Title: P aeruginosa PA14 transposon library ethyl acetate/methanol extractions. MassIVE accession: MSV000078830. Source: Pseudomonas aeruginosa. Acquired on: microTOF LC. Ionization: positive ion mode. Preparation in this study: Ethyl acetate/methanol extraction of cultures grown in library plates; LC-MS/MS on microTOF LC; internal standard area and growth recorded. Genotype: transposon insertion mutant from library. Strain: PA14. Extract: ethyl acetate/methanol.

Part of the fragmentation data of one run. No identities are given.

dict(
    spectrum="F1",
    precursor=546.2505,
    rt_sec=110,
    MZ=[332.1443, 331.1609, 235.0888, 230.1093, 215.1351, 187.1030, 186.0890, 185.0899, 157.0913, 148.0523],
    intensity=[100, 19, 38, 15, 27, 49, 15, 44, 20, 17]
)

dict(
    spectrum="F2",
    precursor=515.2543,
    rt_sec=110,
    MZ=[304.1376, 303.1374, 302.1371, 214.1190, 205.0804, 186.1189, 169.0917, 155.0751, 141.0989, 70.0472],
    intensity=[5, 19, 100, 5, 17, 24, 5, 16, 16, 5]
)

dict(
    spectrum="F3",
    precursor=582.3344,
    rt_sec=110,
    MZ=[465.2429, 368.1912, 351.1617, 343.2318, 240.1293, 216.1390, 215.1354, 212.1010, 167.0769, 129.0943],
    intensity=[16, 26, 26, 27, 66, 10, 100, 11, 15, 88]
)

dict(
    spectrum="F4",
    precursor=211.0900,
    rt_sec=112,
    MZ=[197.0625, 196.0616, 193.0744, 184.0891, 183.0885, 182.0796, 181.0720, 169.0678, 168.0650],
    intensity=[9, 48, 2, 7, 45, 7, 4, 18, 100]
)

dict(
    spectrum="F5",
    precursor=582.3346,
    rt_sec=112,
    MZ=[566.3133, 368.1935, 352.1809, 351.1617, 343.2361, 240.1290, 216.1416, 215.1379, 195.0759, 129.0945],
    intensity=[9, 28, 10, 23, 19, 35, 24, 100, 10, 67]
)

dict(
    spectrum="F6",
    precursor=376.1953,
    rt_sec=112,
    MZ=[312.1943, 294.1790, 246.0789, 239.1378, 229.1542, 183.1474, 181.0947, 153.0946, 125.0695, 70.0512],
    intensity=[100, 26, 12, 93, 52, 11, 25, 68, 23, 14]
)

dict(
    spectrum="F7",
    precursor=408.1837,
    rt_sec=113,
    MZ=[284.1079, 245.1117, 233.1324, 217.1343, 213.1220, 172.1409, 166.0733, 136.0700, 130.0423, 122.1266],
    intensity=[11, 100, 18, 14, 55, 11, 11, 62, 11, 12]
)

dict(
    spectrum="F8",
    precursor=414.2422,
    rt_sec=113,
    MZ=[245.1297, 244.1298, 227.1030, 214.1227, 213.1218, 197.1321, 171.1449, 147.0742, 86.0825, 70.0487],
    intensity=[17, 100, 21, 14, 31, 10, 12, 36, 9, 13]
)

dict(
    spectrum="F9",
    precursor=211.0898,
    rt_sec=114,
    MZ=[211.0858, 197.0660, 196.0603, 184.0932, 183.0877, 182.0822, 181.0688, 169.0681, 168.0642, 141.0511],
    intensity=[100, 11, 41, 6, 36, 11, 8, 17, 77, 3]
)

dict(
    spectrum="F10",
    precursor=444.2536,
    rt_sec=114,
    MZ=[244.1290, 231.1106, 230.1132, 227.1031, 213.0871, 185.1630, 173.1254, 147.0719, 86.0845, 70.0491],
    intensity=[100, 10, 74, 15, 22, 9, 23, 19, 10, 11]
)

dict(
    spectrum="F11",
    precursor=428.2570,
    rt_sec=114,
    MZ=[245.1273, 244.1287, 227.1031, 217.1161, 157.1304, 148.0693, 147.0713, 130.0434, 86.0790, 70.0486],
    intensity=[15, 100, 14, 9, 10, 3, 27, 13, 4, 6]
)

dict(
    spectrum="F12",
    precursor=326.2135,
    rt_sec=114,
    MZ=[229.1498, 226.1588, 214.1280, 213.1217, 190.0288, 183.1418, 181.0945, 116.0678, 98.0503, 70.0485],
    intensity=[8, 6, 8, 100, 10, 10, 5, 5, 6, 9]
)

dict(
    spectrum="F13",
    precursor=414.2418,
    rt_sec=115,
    MZ=[245.1299, 244.1289, 228.0993, 227.1033, 217.0970, 214.1181, 213.1206, 147.0712, 116.0610, 70.0515],
    intensity=[12, 100, 11, 16, 4, 7, 41, 27, 4, 8]
)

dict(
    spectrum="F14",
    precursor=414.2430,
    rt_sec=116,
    MZ=[245.1314, 244.1291, 227.1016, 213.1218, 147.0709, 143.1119, 130.0442, 116.0619, 86.0851, 70.0497],
    intensity=[11, 100, 15, 12, 37, 13, 12, 4, 5, 6]
)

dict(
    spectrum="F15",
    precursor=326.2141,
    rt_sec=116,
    MZ=[229.1534, 215.1363, 214.1264, 213.1213, 211.1456, 190.0376, 185.1604, 172.0360, 116.0619, 98.0484],
    intensity=[10, 17, 15, 100, 18, 9, 8, 8, 28, 10]
)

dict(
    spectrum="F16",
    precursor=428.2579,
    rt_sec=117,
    MZ=[315.1711, 314.1721, 296.1508, 244.1274, 217.1148, 203.0927, 183.1490, 181.0862, 129.0921, 70.0490],
    intensity=[27, 100, 14, 100, 97, 16, 66, 14, 16, 37]
)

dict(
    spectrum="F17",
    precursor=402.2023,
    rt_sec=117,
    MZ=[250.1331, 215.1396, 197.1326, 194.1281, 188.0746, 187.0692, 175.1147, 159.0709, 142.0457, 84.0631],
    intensity=[12, 22, 14, 12, 15, 68, 16, 100, 12, 14]
)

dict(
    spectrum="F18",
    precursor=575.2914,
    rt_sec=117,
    MZ=[429.2207, 428.2138, 331.1642, 245.1311, 244.1272, 234.1099, 226.1204, 217.1317, 216.0952, 120.0724],
    intensity=[16, 100, 40, 42, 23, 14, 42, 68, 22, 19]
)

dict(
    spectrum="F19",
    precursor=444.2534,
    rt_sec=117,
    MZ=[244.1293, 231.0991, 230.1115, 227.1001, 215.1386, 185.0923, 173.1242, 169.1312, 147.0723, 86.0835],
    intensity=[100, 71, 59, 30, 27, 31, 33, 21, 38, 26]
)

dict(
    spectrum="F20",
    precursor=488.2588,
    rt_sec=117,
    MZ=[342.1791, 341.1846, 245.1266, 244.1288, 229.1535, 227.1029, 226.1188, 217.1322, 120.0733, 70.0475],
    intensity=[33, 100, 40, 79, 30, 21, 37, 75, 47, 25]
)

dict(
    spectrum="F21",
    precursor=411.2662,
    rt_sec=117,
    MZ=[245.1311, 244.1290, 227.1033, 215.1310, 214.1271, 213.1219, 147.0704, 143.1116, 130.0413, 116.0632],
    intensity=[8, 100, 18, 10, 8, 91, 46, 12, 11, 18]
)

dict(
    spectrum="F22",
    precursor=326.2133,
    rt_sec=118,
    MZ=[229.1535, 214.1228, 213.1217, 211.1422, 204.0659, 190.0273, 183.1483, 116.0646, 86.0824, 70.0485],
    intensity=[8, 14, 100, 6, 5, 5, 9, 8, 10, 17]
)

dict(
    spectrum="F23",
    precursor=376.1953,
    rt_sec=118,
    MZ=[312.1900, 294.1810, 233.1282, 229.1519, 183.0730, 181.0924, 155.0779, 153.0979, 136.0698, 70.0478],
    intensity=[100, 20, 91, 40, 21, 28, 30, 39, 60, 26]
)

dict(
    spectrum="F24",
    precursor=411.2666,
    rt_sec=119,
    MZ=[251.1018, 244.1295, 214.1228, 213.1214, 171.1469, 147.0697, 117.0660, 116.0621, 72.0637, 70.0490],
    intensity=[4, 31, 13, 100, 5, 5, 3, 15, 3, 8]
)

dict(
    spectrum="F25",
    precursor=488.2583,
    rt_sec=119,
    MZ=[341.1846, 245.1277, 244.1289, 229.1532, 217.1307, 182.0419, 171.0748, 147.0717, 120.0734, 70.0485],
    intensity=[58, 36, 63, 100, 37, 22, 12, 16, 17, 13]
)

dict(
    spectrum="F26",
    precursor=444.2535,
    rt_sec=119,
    MZ=[245.1303, 244.1301, 231.0971, 230.1155, 227.0988, 215.1296, 173.1242, 147.0721, 130.0434, 86.0842],
    intensity=[13, 100, 18, 6, 13, 5, 41, 28, 11, 12]
)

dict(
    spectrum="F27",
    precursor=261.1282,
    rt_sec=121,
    MZ=[188.0966, 164.0626, 155.0771, 154.0687, 148.0427, 136.0697, 129.0991, 119.0433, 108.0456, 107.0394],
    intensity=[11, 12, 19, 23, 13, 69, 14, 14, 14, 100]
)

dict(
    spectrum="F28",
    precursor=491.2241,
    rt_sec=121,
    MZ=[341.1791, 263.0736, 246.0473, 245.1285, 244.1274, 230.1510, 229.1520, 182.0422, 171.0754, 70.0480],
    intensity=[20, 12, 14, 20, 37, 11, 100, 49, 15, 14]
)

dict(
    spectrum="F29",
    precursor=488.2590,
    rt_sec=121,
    MZ=[342.1837, 341.1846, 245.1271, 244.1314, 229.1548, 217.1299, 182.0488, 171.0703, 147.0691, 120.0742],
    intensity=[21, 71, 41, 100, 68, 38, 18, 28, 37, 23]
)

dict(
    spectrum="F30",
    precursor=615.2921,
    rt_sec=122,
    MZ=[615.2839, 369.1712, 351.1676, 248.1141, 247.1124, 240.1319, 195.1170, 181.0931, 150.0516, 129.0955],
    intensity=[8, 15, 10, 12, 100, 14, 7, 8, 8, 12]
)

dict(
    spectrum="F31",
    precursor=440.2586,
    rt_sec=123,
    MZ=[326.1980, 310.1384, 230.1116, 229.1546, 213.0945, 212.1021, 211.1418, 197.1212, 196.0609, 195.0724],
    intensity=[21, 25, 17, 16, 34, 100, 24, 13, 17, 14]
)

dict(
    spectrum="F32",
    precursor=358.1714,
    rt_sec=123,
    MZ=[261.1695, 244.1306, 243.1306, 229.1518, 198.1180, 197.1277, 140.0788, 116.0578, 86.0824, 70.0504],
    intensity=[15, 14, 19, 100, 21, 16, 18, 30, 22, 17]
)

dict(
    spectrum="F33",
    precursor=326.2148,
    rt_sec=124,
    MZ=[229.1516, 214.1239, 213.1216, 211.1411, 190.0343, 183.1472, 116.0635, 98.0505, 86.0840, 70.0504],
    intensity=[8, 12, 100, 5, 2, 5, 13, 4, 9, 9]
)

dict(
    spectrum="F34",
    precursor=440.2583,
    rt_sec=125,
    MZ=[327.1727, 230.1135, 229.1562, 212.1031, 211.1433, 196.0577, 195.0748, 184.1048, 183.1467, 167.0786],
    intensity=[25, 30, 19, 100, 22, 44, 22, 19, 21, 30]
)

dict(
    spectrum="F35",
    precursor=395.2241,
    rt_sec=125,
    MZ=[363.1915, 345.1641, 266.1252, 250.0934, 249.1004, 217.1186, 211.1441, 181.0900, 155.0867, 110.0637],
    intensity=[30, 34, 100, 26, 67, 90, 34, 26, 57, 97]
)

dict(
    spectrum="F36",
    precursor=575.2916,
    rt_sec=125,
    MZ=[429.2159, 428.2144, 331.1653, 245.1302, 243.1360, 226.1189, 218.1333, 217.1301, 215.1349, 120.0715],
    intensity=[20, 86, 84, 71, 23, 70, 24, 100, 19, 30]
)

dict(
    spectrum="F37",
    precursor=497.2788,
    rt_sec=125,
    MZ=[395.2006, 244.1584, 231.1158, 230.1153, 215.1354, 213.0853, 211.1373, 155.0793, 127.0828, 72.0627],
    intensity=[10, 9, 12, 100, 11, 12, 9, 47, 18, 8]
)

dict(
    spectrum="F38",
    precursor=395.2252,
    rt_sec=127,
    MZ=[363.1811, 314.1672, 267.1240, 266.1237, 249.0982, 221.1006, 217.1163, 155.0886, 110.0624, 70.0467],
    intensity=[13, 15, 11, 75, 24, 13, 51, 59, 100, 11]
)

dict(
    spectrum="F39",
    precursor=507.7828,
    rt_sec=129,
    MZ=[474.2147, 363.1793, 346.1501, 345.1658, 314.1722, 266.1224, 237.1177, 217.1172, 155.0868, 110.0612],
    intensity=[24, 34, 16, 22, 69, 38, 21, 100, 14, 15]
)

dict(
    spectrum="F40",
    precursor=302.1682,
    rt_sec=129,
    MZ=[244.1334, 233.1285, 227.1017, 197.1236, 169.1288, 147.0654, 136.0703, 130.0420, 71.0541, 70.0483],
    intensity=[43, 60, 44, 75, 100, 29, 62, 30, 17, 41]
)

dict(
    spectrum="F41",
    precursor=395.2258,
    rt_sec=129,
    MZ=[267.1254, 266.1242, 249.0977, 221.1024, 217.1160, 199.1047, 181.0962, 155.0881, 110.0614, 70.0477],
    intensity=[19, 100, 29, 17, 82, 28, 21, 43, 72, 21]
)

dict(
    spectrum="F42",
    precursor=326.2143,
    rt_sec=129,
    MZ=[322.1783, 276.1719, 229.1514, 215.1391, 213.1245, 208.1066, 190.0302, 184.1466, 183.1465, 70.0495],
    intensity=[20, 29, 68, 52, 51, 25, 31, 19, 100, 40]
)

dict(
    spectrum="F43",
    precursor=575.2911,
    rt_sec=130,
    MZ=[429.2173, 428.2172, 331.1605, 314.1433, 245.1274, 244.1317, 234.1070, 229.1423, 217.1303, 198.1245],
    intensity=[30, 100, 56, 29, 68, 20, 15, 14, 74, 15]
)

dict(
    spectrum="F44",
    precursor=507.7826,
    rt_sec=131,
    MZ=[491.2391, 363.1806, 345.1705, 314.1761, 266.1252, 217.1157, 213.1240, 209.0875, 199.1072, 110.0613],
    intensity=[15, 25, 20, 55, 25, 100, 18, 15, 16, 21]
)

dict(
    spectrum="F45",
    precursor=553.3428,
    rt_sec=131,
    MZ=[327.1698, 245.1340, 244.1292, 229.1482, 227.1055, 212.1013, 211.1431, 183.1457, 147.0719, 70.0491],
    intensity=[10, 14, 100, 6, 4, 13, 20, 9, 11, 6]
)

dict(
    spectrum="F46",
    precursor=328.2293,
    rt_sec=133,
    MZ=[230.1519, 229.1545, 216.1430, 215.1392, 213.1222, 183.1429, 169.1276, 116.0613, 86.0831, 70.0485],
    intensity=[10, 100, 8, 55, 18, 18, 16, 8, 9, 33]
)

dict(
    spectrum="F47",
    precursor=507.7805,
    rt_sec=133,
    MZ=[314.1703, 263.1350, 237.1250, 236.1271, 217.1203, 213.1237, 183.1424, 171.1503, 155.0881, 116.0628],
    intensity=[21, 16, 17, 15, 28, 100, 16, 19, 15, 18]
)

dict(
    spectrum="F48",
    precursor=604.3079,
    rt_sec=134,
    MZ=[489.2320, 360.1876, 326.1724, 261.1242, 244.1270, 233.1301, 227.1017, 197.1264, 169.1316, 136.0676],
    intensity=[48, 42, 100, 90, 70, 49, 54, 40, 75, 49]
)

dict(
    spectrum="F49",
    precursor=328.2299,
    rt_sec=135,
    MZ=[230.1656, 229.1564, 216.1399, 215.1391, 190.0349, 183.1475, 169.1307, 86.0844, 72.0628, 70.0497],
    intensity=[4, 10, 17, 100, 2, 7, 4, 5, 3, 7]
)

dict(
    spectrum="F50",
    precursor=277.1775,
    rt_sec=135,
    MZ=[227.1038, 212.1433, 211.1423, 183.1460, 169.1290, 147.0712, 130.0426, 86.0833, 84.0323, 70.0499],
    intensity=[26, 24, 84, 100, 82, 28, 29, 40, 24, 77]
)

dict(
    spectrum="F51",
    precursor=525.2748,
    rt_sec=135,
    MZ=[379.2104, 350.1970, 314.1717, 245.1252, 244.1301, 217.1146, 211.1370, 183.1450, 169.1328, 147.0706],
    intensity=[9, 14, 20, 11, 100, 15, 11, 12, 9, 35]
)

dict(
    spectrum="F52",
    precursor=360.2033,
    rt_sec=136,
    MZ=[312.1884, 282.2318, 230.1580, 229.1530, 217.1363, 205.0962, 201.1226, 183.1486, 181.0929, 137.0760],
    intensity=[6, 6, 15, 100, 10, 9, 7, 21, 6, 6]
)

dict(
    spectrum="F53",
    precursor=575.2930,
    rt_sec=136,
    MZ=[429.2182, 428.2161, 350.2090, 331.1595, 246.1258, 245.1288, 244.1266, 217.1300, 216.0981, 120.0736],
    intensity=[35, 83, 28, 100, 27, 95, 27, 86, 29, 38]
)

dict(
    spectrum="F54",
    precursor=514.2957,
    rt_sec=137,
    MZ=[416.2250, 415.2198, 318.1676, 284.1246, 256.1314, 243.1335, 197.1289, 187.0696, 169.1311, 155.0778],
    intensity=[14, 100, 14, 86, 17, 26, 15, 19, 16, 28]
)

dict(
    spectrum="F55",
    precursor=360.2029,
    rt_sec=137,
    MZ=[312.1869, 263.1324, 260.1508, 247.1097, 230.1548, 229.1527, 217.1277, 215.0794, 201.1197, 104.0439],
    intensity=[8, 5, 5, 11, 14, 100, 11, 4, 5, 9]
)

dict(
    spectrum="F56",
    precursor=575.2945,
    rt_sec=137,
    MZ=[429.2170, 428.2159, 331.1616, 245.1294, 234.1031, 226.1161, 217.1305, 216.0961, 198.1215, 120.0779],
    intensity=[12, 100, 51, 48, 12, 26, 67, 20, 13, 16]
)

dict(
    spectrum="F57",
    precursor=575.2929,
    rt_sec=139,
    MZ=[429.2170, 428.2176, 331.1628, 245.1297, 234.1044, 226.1186, 217.1326, 216.0960, 198.1213, 120.0734],
    intensity=[29, 98, 54, 61, 14, 35, 100, 15, 11, 22]
)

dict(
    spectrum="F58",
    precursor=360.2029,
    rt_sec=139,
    MZ=[312.1968, 263.1422, 230.1564, 229.1551, 217.1315, 201.1058, 183.1435, 181.0961, 104.0429, 70.0479],
    intensity=[2, 3, 11, 100, 2, 4, 4, 4, 11, 10]
)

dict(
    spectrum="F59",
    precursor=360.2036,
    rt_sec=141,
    MZ=[231.1600, 230.1570, 229.1544, 201.1044, 183.1453, 181.0902, 153.0947, 104.0424, 70.0498],
    intensity=[2, 12, 100, 4, 7, 5, 3, 11, 7]
)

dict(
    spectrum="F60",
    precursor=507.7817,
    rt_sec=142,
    MZ=[476.2578, 474.2122, 363.1801, 346.1557, 314.1717, 266.1248, 218.1168, 217.1166, 110.0642, 70.0503],
    intensity=[22, 22, 32, 21, 63, 51, 25, 100, 37, 26]
)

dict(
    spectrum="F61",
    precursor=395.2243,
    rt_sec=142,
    MZ=[363.1729, 276.1794, 266.1250, 249.0909, 238.1285, 235.1207, 229.1588, 217.1163, 155.0878, 110.0622],
    intensity=[19, 27, 72, 25, 24, 22, 34, 31, 89, 100]
)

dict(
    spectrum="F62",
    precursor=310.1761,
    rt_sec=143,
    MZ=[245.1343, 244.1655, 226.1530, 217.1313, 147.1075, 130.0756, 120.0741, 104.0442, 84.0680, 70.0496],
    intensity=[18, 100, 13, 30, 57, 15, 26, 10, 11, 24]
)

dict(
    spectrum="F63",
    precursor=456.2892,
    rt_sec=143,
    MZ=[357.2140, 340.1865, 260.1610, 243.1389, 242.1500, 226.1162, 198.1226, 197.1257, 169.1300, 132.0943],
    intensity=[100, 26, 36, 40, 37, 83, 28, 23, 21, 16]
)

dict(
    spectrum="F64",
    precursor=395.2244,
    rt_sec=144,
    MZ=[314.1763, 300.1447, 266.1269, 249.0984, 235.1105, 217.1157, 209.0859, 156.0809, 155.0878, 110.0625],
    intensity=[15, 19, 100, 19, 24, 14, 14, 12, 51, 89]
)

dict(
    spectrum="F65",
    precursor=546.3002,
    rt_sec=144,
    MZ=[376.1940, 357.2175, 279.1294, 268.1628, 261.1241, 234.1296, 233.1286, 226.1188, 136.0734, 116.0637],
    intensity=[13, 15, 19, 13, 53, 21, 100, 19, 21, 16]
)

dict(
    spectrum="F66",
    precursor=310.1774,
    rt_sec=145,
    MZ=[300.1711, 245.1636, 244.1664, 226.1555, 217.1322, 147.1066, 129.0964, 120.0736, 84.0687, 70.0499],
    intensity=[17, 25, 100, 23, 47, 46, 14, 25, 12, 23]
)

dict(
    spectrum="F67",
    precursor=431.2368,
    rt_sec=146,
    MZ=[263.1405, 245.1281, 244.1667, 217.1330, 170.0980, 169.0919, 141.0978, 120.0746, 116.0609, 70.0507],
    intensity=[33, 65, 39, 94, 19, 100, 48, 55, 14, 19]
)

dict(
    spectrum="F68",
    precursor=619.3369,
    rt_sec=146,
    MZ=[619.3341, 488.2867, 391.2390, 376.1700, 358.1543, 244.1638, 226.1547, 201.1015, 147.1055, 120.0741],
    intensity=[30, 12, 32, 37, 15, 100, 21, 15, 10, 11]
)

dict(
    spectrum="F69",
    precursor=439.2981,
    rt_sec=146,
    MZ=[327.2181, 326.2118, 230.1599, 229.1570, 212.1412, 211.1422, 183.1467, 116.0590, 98.0467, 70.0484],
    intensity=[12, 59, 13, 100, 12, 57, 61, 9, 9, 12]
)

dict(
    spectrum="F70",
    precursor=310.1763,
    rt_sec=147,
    MZ=[300.1739, 245.1637, 244.1658, 217.1320, 147.1075, 130.0780, 120.0730, 104.0427, 84.0674, 70.0501],
    intensity=[13, 15, 100, 53, 60, 31, 40, 20, 21, 18]
)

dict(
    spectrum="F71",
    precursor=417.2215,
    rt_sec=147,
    MZ=[302.1506, 274.1550, 264.1407, 217.1324, 156.0794, 155.0771, 127.0801, 120.0749, 116.0620, 70.0510],
    intensity=[5, 7, 4, 8, 10, 100, 65, 6, 15, 9]
)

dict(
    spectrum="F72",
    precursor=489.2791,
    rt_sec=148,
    MZ=[376.1854, 279.1343, 263.1361, 261.1240, 245.1280, 233.1275, 211.1425, 183.1458, 136.0702, 116.0620],
    intensity=[27, 42, 17, 71, 33, 100, 93, 72, 45, 16]
)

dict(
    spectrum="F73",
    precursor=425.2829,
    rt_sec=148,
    MZ=[312.1895, 310.2126, 215.1390, 212.1451, 211.1431, 197.1260, 183.1469, 169.1302, 116.0651, 70.0494],
    intensity=[11, 12, 34, 19, 100, 70, 72, 60, 8, 7]
)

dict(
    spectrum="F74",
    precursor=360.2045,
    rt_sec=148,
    MZ=[312.1956, 270.1766, 263.1431, 229.1527, 224.1334, 217.1319, 201.1209, 120.0727, 116.0609, 70.0513],
    intensity=[9, 7, 6, 100, 7, 16, 8, 13, 6, 23]
)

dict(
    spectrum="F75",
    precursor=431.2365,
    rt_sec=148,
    MZ=[287.1459, 245.1300, 244.1675, 218.1317, 217.1327, 216.1188, 169.0922, 159.0898, 141.0934, 120.0739],
    intensity=[24, 92, 73, 23, 74, 29, 100, 25, 62, 44]
)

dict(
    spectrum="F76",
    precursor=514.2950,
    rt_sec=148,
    MZ=[512.2598, 270.1452, 267.1068, 262.1075, 230.1586, 229.1535, 219.1680, 213.1180, 211.1421, 77.9248],
    intensity=[23, 14, 19, 14, 19, 100, 15, 15, 20, 14]
)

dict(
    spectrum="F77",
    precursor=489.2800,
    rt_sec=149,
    MZ=[376.1860, 279.1350, 263.1378, 262.1242, 261.1252, 233.1279, 211.1434, 183.1463, 136.0692, 116.0615],
    intensity=[15, 36, 14, 12, 68, 100, 81, 57, 37, 13]
)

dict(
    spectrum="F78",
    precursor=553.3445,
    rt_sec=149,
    MZ=[440.2506, 343.1993, 326.1764, 325.1895, 309.1488, 230.1566, 229.1549, 212.1027, 211.1427, 183.1461],
    intensity=[19, 12, 11, 27, 19, 12, 100, 51, 18, 11]
)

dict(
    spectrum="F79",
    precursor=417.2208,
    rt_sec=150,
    MZ=[307.0178, 274.1590, 263.1306, 245.1278, 244.1718, 217.1351, 155.0777, 127.0786, 120.0732, 86.0799],
    intensity=[9, 9, 14, 14, 12, 9, 100, 88, 42, 11]
)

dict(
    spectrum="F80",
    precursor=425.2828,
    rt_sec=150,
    MZ=[310.2105, 288.9963, 215.1402, 212.1473, 211.1419, 197.1272, 183.1490, 169.1285, 116.0611, 70.0485],
    intensity=[16, 19, 21, 17, 72, 30, 92, 100, 17, 37]
)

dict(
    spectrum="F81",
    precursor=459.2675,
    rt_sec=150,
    MZ=[361.1991, 360.1956, 264.1454, 263.1386, 197.1264, 195.1176, 170.1340, 169.1302, 98.0500, 70.0517],
    intensity=[16, 89, 12, 100, 17, 6, 9, 24, 17, 8]
)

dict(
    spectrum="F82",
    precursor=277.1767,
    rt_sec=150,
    MZ=[239.1346, 229.1547, 212.1029, 195.0734, 184.1065, 183.1476, 167.0782, 125.0615, 86.0848, 70.0487],
    intensity=[21, 34, 63, 65, 30, 56, 100, 36, 33, 42]
)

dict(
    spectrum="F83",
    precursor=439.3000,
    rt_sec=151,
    MZ=[327.2141, 326.2096, 230.1558, 229.1537, 211.1423, 184.1501, 183.1452, 98.0494, 86.0834, 70.0481],
    intensity=[11, 69, 11, 100, 30, 4, 46, 7, 6, 5]
)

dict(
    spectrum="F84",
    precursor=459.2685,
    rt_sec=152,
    MZ=[362.2068, 361.1962, 360.1935, 264.1443, 263.1390, 197.1255, 169.1301, 166.0811, 98.0525, 70.0489],
    intensity=[4, 9, 59, 14, 100, 9, 31, 3, 5, 5]
)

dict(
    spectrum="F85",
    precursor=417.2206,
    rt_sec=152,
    MZ=[302.1510, 274.1593, 263.1408, 245.1215, 217.1311, 167.0773, 155.0759, 128.0840, 127.0790, 70.0465],
    intensity=[8, 7, 5, 4, 11, 4, 100, 5, 52, 15]
)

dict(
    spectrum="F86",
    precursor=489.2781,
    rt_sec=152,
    MZ=[376.1731, 263.1401, 261.1270, 246.1306, 245.1270, 233.1272, 229.1516, 227.1063, 183.1479, 154.0672],
    intensity=[25, 24, 22, 13, 100, 23, 28, 13, 17, 14]
)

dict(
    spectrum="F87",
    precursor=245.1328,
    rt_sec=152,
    MZ=[230.0578, 173.1126, 154.0691, 137.0698, 131.0403, 121.0794, 120.0711, 106.0537, 103.0424, 70.0456],
    intensity=[9, 8, 100, 11, 8, 12, 38, 9, 19, 15]
)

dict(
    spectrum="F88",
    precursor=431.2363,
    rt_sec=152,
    MZ=[263.1390, 245.1274, 244.1697, 229.1590, 217.1290, 216.1175, 169.0925, 141.0972, 120.0752, 116.0618],
    intensity=[35, 61, 32, 30, 85, 33, 100, 44, 40, 64]
)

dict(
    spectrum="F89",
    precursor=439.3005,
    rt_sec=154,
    MZ=[327.2106, 326.2101, 230.1572, 229.1549, 211.1441, 195.1079, 183.1463, 98.0487, 86.0838, 70.0493],
    intensity=[11, 76, 13, 100, 32, 6, 36, 8, 7, 12]
)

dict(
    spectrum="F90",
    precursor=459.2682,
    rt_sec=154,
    MZ=[361.1989, 360.1955, 264.1440, 263.1407, 197.1283, 195.1098, 169.1291, 166.0810, 98.0507, 70.0507],
    intensity=[14, 67, 15, 100, 12, 4, 27, 5, 4, 5]
)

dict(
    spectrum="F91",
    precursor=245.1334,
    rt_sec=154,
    MZ=[217.1326, 172.1083, 155.0695, 154.0693, 153.0627, 121.0739, 120.0740, 103.0439, 98.0472, 70.0494],
    intensity=[16, 16, 7, 100, 18, 6, 58, 11, 10, 7]
)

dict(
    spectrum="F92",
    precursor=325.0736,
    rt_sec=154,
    MZ=[211.0907, 202.1034, 191.0374, 190.0269, 183.1159, 180.0499, 172.0407, 146.0216, 141.1067, 128.0510],
    intensity=[25, 11, 16, 100, 12, 20, 69, 23, 13, 13]
)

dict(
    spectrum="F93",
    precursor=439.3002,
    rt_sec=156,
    MZ=[327.2122, 326.2102, 230.1569, 229.1543, 211.1428, 183.1469, 116.0653, 98.0494, 86.0824, 70.0501],
    intensity=[9, 55, 12, 100, 46, 42, 4, 4, 5, 7]
)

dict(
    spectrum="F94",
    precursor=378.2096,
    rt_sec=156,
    MZ=[309.1456, 229.1530, 212.1008, 203.0678, 184.1056, 175.0686, 167.0778, 157.0547, 86.0828, 70.0474],
    intensity=[32, 100, 62, 23, 42, 19, 69, 37, 22, 35]
)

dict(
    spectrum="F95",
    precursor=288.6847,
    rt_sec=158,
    MZ=[252.1564, 251.1554, 224.1539, 223.1553, 178.1299, 164.1079, 154.0751, 110.0621, 86.0823, 70.0527],
    intensity=[22, 27, 15, 78, 45, 11, 11, 100, 11, 12]
)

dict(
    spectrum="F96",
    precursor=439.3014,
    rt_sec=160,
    MZ=[326.2085, 324.2300, 229.1548, 212.1478, 211.1441, 184.1492, 183.1477, 116.0627, 86.0837, 70.0497],
    intensity=[14, 5, 18, 10, 100, 9, 84, 13, 9, 6]
)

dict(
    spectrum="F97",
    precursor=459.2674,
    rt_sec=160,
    MZ=[364.2188, 361.1919, 360.1919, 264.1434, 263.1403, 197.1277, 195.1078, 169.1281, 126.0501, 70.0468],
    intensity=[10, 13, 84, 23, 100, 15, 7, 20, 4, 5]
)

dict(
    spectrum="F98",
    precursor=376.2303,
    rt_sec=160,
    MZ=[230.1577, 229.1544, 221.1163, 217.1331, 184.1524, 183.1458, 167.0732, 120.0732, 84.0687, 70.0487],
    intensity=[12, 100, 7, 35, 13, 9, 10, 27, 6, 9]
)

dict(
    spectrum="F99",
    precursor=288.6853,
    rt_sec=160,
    MZ=[251.1455, 224.1638, 223.1554, 183.1504, 179.1354, 178.1304, 141.0915, 116.0609, 110.0626, 93.0345],
    intensity=[31, 21, 50, 13, 15, 100, 15, 27, 59, 14]
)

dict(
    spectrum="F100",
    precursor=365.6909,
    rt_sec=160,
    MZ=[245.1420, 244.1673, 227.1332, 218.1312, 217.1301, 167.0757, 147.1077, 130.0740, 84.0687, 70.0479],
    intensity=[10, 46, 9, 10, 28, 100, 13, 8, 12, 27]
)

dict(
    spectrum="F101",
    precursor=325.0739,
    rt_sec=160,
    MZ=[213.1317, 195.0791, 192.0286, 191.0264, 190.0284, 180.0504, 172.0374, 164.0707, 146.0222, 128.0445],
    intensity=[8, 8, 13, 10, 100, 15, 46, 9, 48, 22]
)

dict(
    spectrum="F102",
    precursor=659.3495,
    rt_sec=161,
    MZ=[345.1842, 344.1818, 316.1685, 245.1205, 229.1299, 227.1014, 199.1068, 183.1038, 169.0919, 141.0925],
    intensity=[14, 100, 12, 12, 9, 25, 12, 9, 17, 14]
)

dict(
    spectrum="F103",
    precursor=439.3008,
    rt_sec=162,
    MZ=[326.2091, 229.1547, 212.1488, 211.1441, 184.1482, 183.1471, 116.0634, 98.0501, 86.0848, 70.0499],
    intensity=[11, 17, 10, 100, 7, 78, 12, 5, 11, 8]
)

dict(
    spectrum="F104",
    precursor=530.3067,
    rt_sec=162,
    MZ=[530.3004, 383.2307, 286.1779, 245.1290, 230.1559, 229.1544, 217.1334, 155.0767, 127.0801, 120.0719],
    intensity=[8, 32, 35, 16, 16, 100, 18, 22, 16, 12]
)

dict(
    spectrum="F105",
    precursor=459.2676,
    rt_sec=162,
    MZ=[361.1980, 360.1937, 264.1441, 263.1404, 251.1323, 197.1273, 195.1123, 169.1276, 98.0520, 72.0645],
    intensity=[12, 58, 7, 100, 3, 7, 4, 29, 6, 4]
)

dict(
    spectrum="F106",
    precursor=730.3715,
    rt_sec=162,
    MZ=[730.3623, 488.2851, 340.1351, 245.1718, 244.1670, 226.1535, 217.1342, 147.1055, 130.0796, 70.0475],
    intensity=[70, 16, 25, 17, 100, 16, 67, 19, 18, 15]
)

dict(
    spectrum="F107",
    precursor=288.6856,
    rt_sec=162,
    MZ=[251.1512, 224.1575, 223.1548, 206.1280, 179.1349, 178.1302, 116.0630, 111.0649, 110.0635, 93.0310],
    intensity=[12, 12, 56, 8, 8, 78, 19, 8, 100, 8]
)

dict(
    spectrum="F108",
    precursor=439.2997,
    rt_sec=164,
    MZ=[326.2116, 324.2280, 229.1542, 212.1446, 211.1432, 184.1499, 183.1470, 116.0643, 86.0834, 70.0499],
    intensity=[23, 9, 43, 12, 100, 10, 94, 12, 13, 7]
)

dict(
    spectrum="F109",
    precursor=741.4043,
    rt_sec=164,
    MZ=[741.3932, 513.2883, 512.2869, 484.2930, 365.2213, 337.2228, 252.1342, 230.1136, 217.1326, 155.0770],
    intensity=[23, 24, 55, 44, 26, 38, 17, 100, 18, 33]
)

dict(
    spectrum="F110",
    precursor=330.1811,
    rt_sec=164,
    MZ=[299.1644, 298.1577, 270.1610, 245.1301, 217.1313, 183.1108, 169.0933, 141.0973, 120.0722, 70.0485],
    intensity=[25, 87, 53, 31, 54, 28, 100, 36, 40, 48]
)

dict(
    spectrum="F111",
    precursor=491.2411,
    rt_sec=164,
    MZ=[376.1689, 360.2051, 263.1391, 245.1298, 229.0982, 217.1323, 201.1059, 181.0974, 120.0722, 104.0424],
    intensity=[64, 18, 58, 72, 41, 100, 59, 22, 66, 26]
)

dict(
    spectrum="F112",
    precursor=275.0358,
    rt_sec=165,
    MZ=[261.0117, 260.0073, 217.0505, 168.0760, 146.0488, 140.9655, 124.0113, 123.0047, 112.0109, 99.0314],
    intensity=[44, 59, 44, 76, 62, 83, 75, 100, 46, 53]
)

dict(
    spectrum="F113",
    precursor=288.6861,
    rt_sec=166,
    MZ=[252.1516, 251.1526, 224.1580, 223.1541, 206.1266, 178.1293, 116.0619, 111.0630, 110.0619, 95.0462],
    intensity=[7, 13, 11, 53, 5, 82, 10, 6, 100, 6]
)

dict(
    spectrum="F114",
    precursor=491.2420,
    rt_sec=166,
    MZ=[377.1732, 376.1677, 263.1418, 245.1257, 229.1059, 217.1323, 201.1027, 120.0734, 116.0617, 104.0425],
    intensity=[41, 90, 53, 48, 70, 100, 55, 24, 41, 61]
)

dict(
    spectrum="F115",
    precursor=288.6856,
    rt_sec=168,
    MZ=[251.1568, 223.1524, 202.1040, 188.1185, 178.1301, 138.0551, 116.0638, 110.0640, 83.0471, 70.0512],
    intensity=[11, 34, 6, 5, 28, 5, 8, 100, 7, 8]
)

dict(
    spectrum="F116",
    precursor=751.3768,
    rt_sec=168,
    MZ=[751.3727, 490.2381, 489.2363, 461.2365, 360.1924, 326.1685, 263.1376, 261.1273, 233.1272, 166.0821],
    intensity=[26, 27, 100, 23, 56, 59, 93, 52, 39, 22]
)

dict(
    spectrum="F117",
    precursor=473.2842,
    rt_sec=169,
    MZ=[245.1302, 230.1587, 229.1533, 218.1402, 217.1322, 215.1365, 181.1331, 120.0729, 116.0613, 70.0489],
    intensity=[7, 12, 100, 10, 43, 10, 4, 6, 4, 14]
)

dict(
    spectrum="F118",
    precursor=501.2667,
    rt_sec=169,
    MZ=[408.1929, 345.1816, 337.2246, 240.1701, 233.1236, 231.1073, 230.1144, 213.0905, 172.0997, 155.0751],
    intensity=[12, 11, 13, 14, 15, 13, 100, 26, 12, 13]
)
